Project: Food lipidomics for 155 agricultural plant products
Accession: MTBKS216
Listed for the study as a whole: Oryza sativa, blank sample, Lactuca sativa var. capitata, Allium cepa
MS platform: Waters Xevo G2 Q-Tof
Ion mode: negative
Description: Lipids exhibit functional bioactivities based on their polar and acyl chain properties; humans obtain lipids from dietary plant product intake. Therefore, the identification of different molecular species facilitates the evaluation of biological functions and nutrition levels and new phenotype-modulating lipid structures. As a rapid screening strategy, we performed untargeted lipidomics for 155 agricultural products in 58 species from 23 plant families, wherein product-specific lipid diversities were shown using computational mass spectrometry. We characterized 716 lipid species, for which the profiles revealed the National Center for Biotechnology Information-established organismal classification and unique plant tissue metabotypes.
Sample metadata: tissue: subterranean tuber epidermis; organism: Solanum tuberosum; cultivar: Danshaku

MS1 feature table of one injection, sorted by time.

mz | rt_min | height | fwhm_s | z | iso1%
870.493 | 5.08 | 1.6e2 | 4 | - | -
891.651 | 5.08 | 5.0e2 | 2 | - | -
756.434 | 5.08 | 3.0e2 | 1 | - | -
826.559 | 5.08 | 2.4e2 | 2 | - | -
803.579 | 5.08 | 2.3e2 | 2 | - | -
829.577 | 5.08 | 1.9e2 | 1 | - | -
763.467 | 5.08 | 1.6e2 | 2 | - | -
123.060 | 5.09 | 2.8e2 | 2 | - | -
136.054 | 5.09 | 1.7e2 | 5 | - | -
197.803 | 5.09 | 2.4e2 | 2 | - | -
832.609 | 5.09 | 2.2e2 | 2 | - | -
791.405 | 5.09 | 1.2e2 | 3 | - | -
820.562 | 5.10 | 2.0e2 | 3 | - | -
288.753 | 5.10 | 1.6e2 | 2 | - | -
824.549 | 5.10 | 1.2e2 | 3 | - | -
299.204 | 5.10 | 3.8e2 | 4 | - | -
485.396 | 5.11 | 2.1e2 | 1 | - | -
1044.702 | 5.11 | 1.4e2 | 3 | - | -
756.443 | 5.11 | 2.7e2 | 3 | - | -
699.494 | 5.11 | 2.2e2 | 1 | - | -
142.038 | 5.11 | 1.7e2 | 3 | - | -
838.566 | 5.11 | 1.9e2 | 1 | - | -
859.623 | 5.12 | 5.5e2 | 2 | - | -
322.718 | 5.12 | 2.9e2 | 3 | - | -
870.618 | 5.12 | 2.4e2 | 2 | - | -
860.642 | 5.12 | 1.7e2 | 2 | - | -
116.927 | 5.12 | 1.3e2 | 1 | - | -
782.582 | 5.12 | 1.3e2 | 2 | - | -
670.457 | 5.13 | 4.6e2 | 3 | - | -
843.602 | 5.13 | 4.4e2 | 5 | 1 | 61
868.603 | 5.13 | 3.8e2 | 2 | - | -
139.012 | 5.13 | 1.4e2 | 2 | - | -
870.489 | 5.13 | 2.9e2 | 2 | - | -
910.589 | 5.14 | 2.4e2 | 2 | - | -
146.965 | 5.14 | 1.6e2 | 3 | - | -
324.712 | 5.14 | 1.2e2 | 1 | - | -
160.843 | 5.14 | 2.5e2 | 1 | - | -
142.880 | 5.14 | 2.2e2 | 5 | - | -
803.572 | 5.14 | 2.1e2 | 2 | - | -
136.050 | 5.14 | 2.1e2 | 1 | - | -
860.626 | 5.14 | 1.8e2 | 6 | - | -
134.035 | 5.14 | 1.6e2 | 4 | - | -
123.056 | 5.14 | 1.4e2 | 2 | - | -
875.609 | 5.15 | 2.2e2 | 2 | - | -
691.449 | 5.15 | 1.7e2 | 4 | - | -
619.503 | 5.15 | 1.3e2 | 3 | - | -
144.924 | 5.15 | 1.2e2 | 3 | - | -
195.808 | 5.15 | 3.1e2 | 3 | - | -
866.617 | 5.15 | 1.6e2 | 3 | - | -
601.533 | 5.16 | 4.2e2 | 3 | - | -
756.470 | 5.16 | 3.5e2 | 2 | - | -
142.886 | 5.16 | 2.5e2 | 2 | - | -
848.598 | 5.16 | 2.4e2 | 4 | - | -
876.608 | 5.16 | 2.3e2 | 3 | - | -
758.459 | 5.16 | 2.3e2 | 3 | - | -
827.570 | 5.16 | 1.7e2 | 4 | - | -
769.444 | 5.16 | 1.4e2 | 2 | - | -
197.806 | 5.16 | 3.4e2 | 3 | - | -
724.547 | 5.16 | 2.9e2 | 3 | - | -
734.471 | 5.16 | 2.0e2 | 2 | - | -
647.582 | 5.16 | 1.7e2 | 3 | - | -
826.557 | 5.16 | 1.5e2 | 2 | - | -
724.531 | 5.18 | 3.3e2 | 4 | - | -
121.041 | 5.18 | 2.0e2 | 4 | - | -
828.584 | 5.18 | 2.3e2 | 3 | - | -
865.619 | 5.18 | 1.6e2 | 1 | - | -
689.568 | 5.18 | 4.0e2 | 1 | - | -
814.575 | 5.19 | 2.5e2 | 3 | - | -
159.978 | 5.19 | 2.1e2 | 6 | - | -
130.041 | 5.19 | 1.8e2 | 1 | - | -
109.040 | 5.19 | 5.6e2 | 9 | - | -
653.590 | 5.19 | 5.0e2 | 3 | - | -
802.565 | 5.19 | 3.3e2 | 1 | - | -
634.513 | 5.19 | 2.4e2 | 2 | - | -
148.051 | 5.19 | 1.9e2 | 3 | - | -
610.555 | 5.20 | 5.4e2 | 2 | - | -
652.594 | 5.20 | 5.4e2 | 2 | - | -
219.847 | 5.20 | 2.2e2 | 6 | - | -
106.040 | 5.20 | 2.2e2 | 3 | - | -
699.503 | 5.20 | 4.7e2 | 3 | - | -
690.576 | 5.20 | 3.3e2 | 3 | - | -
854.602 | 5.20 | 2.5e2 | 3 | - | -
876.621 | 5.20 | 1.1e2 | 2 | - | -
619.500 | 5.21 | 4.6e2 | 3 | - | -
716.585 | 5.21 | 4.3e2 | 5 | - | -
847.588 | 5.21 | 1.9e2 | 2 | - | -
699.608 | 5.21 | 4.2e2 | 3 | - | -
825.542 | 5.21 | 3.7e2 | 2 | - | -
195.808 | 5.21 | 1.5e2 | 2 | - | -
812.571 | 5.22 | 5.2e2 | 2 | - | -
802.540 | 5.22 | 5.1e2 | 2 | - | -
870.621 | 5.22 | 3.5e2 | 2 | - | -
758.448 | 5.22 | 1.1e2 | 1 | - | -
865.611 | 5.23 | 2.2e2 | 2 | - | -
859.617 | 5.23 | 5.5e2 | 3 | - | -
814.556 | 5.23 | 3.7e2 | 2 | - | -
694.462 | 5.23 | 5.4e2 | 1 | - | -
558.494 | 5.23 | 1.3e2 | 3 | - | -
396.393 | 5.24 | 3.4e2 | 4 | - | -
320.714 | 5.24 | 2.5e2 | 2 | - | -
